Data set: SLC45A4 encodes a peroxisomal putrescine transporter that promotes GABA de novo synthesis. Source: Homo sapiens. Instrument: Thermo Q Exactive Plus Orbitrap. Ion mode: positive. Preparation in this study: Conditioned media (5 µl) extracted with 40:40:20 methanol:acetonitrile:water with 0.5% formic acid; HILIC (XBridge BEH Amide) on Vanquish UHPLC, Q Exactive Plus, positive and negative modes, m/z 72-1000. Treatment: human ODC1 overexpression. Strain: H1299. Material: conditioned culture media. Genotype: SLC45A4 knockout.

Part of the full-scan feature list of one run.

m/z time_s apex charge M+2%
118.087 944 8.7e6 - -
130.061 944 6.3e5 - -
252.144 944 3.6e5 - -
89.035 947 1.1e6 - -
142.948 947 4.9e5 - -
144.041 947 4.6e5 - -
104.071 949 8.2e5 1 -
208.044 949 4.4e5 - -
134.081 949 4.0e5 - -
122.082 950 1.9e6 - -
186.062 950 3.8e5 - -
116.071 951 4.1e5 - -
156.077 952 4.2e5 - -
87.045 957 3.2e5 - -
217.107 975 3.5e5 - -
312.254 980 6.8e5 - -
144.982 980 4.8e5 - -
166.108 982 3.6e5 - -
156.041 989 5.5e5 - -
327.142 989 4.8e5 - -
279.159 991 1.0e6 - -
344.228 1003 6.5e5 - -
388.254 1013 4.0e5 - -
151.097 1017 2.7e6 - -
168.123 1021 1.4e6 - -
88.076 1024 5.4e5 - -
212.149 1045 7.2e5 - -
300.202 1051 9.5e5 1 -
245.150 1058 3.2e5 - -
239.128 1069 5.8e5 - -
228.196 1069 3.3e5 - -
288.290 1073 4.3e5 - -
100.076 1073 4.1e5 - -
388.342 1074 5.9e5 1 -
371.316 1074 7.4e5 1 -
391.285 1074 4.0e5 1 -
419.316 1080 5.6e5 1 -
122.097 1080 1.5e6 1 -
138.092 1081 4.9e5 - -
383.204 1084 1.1e6 - -
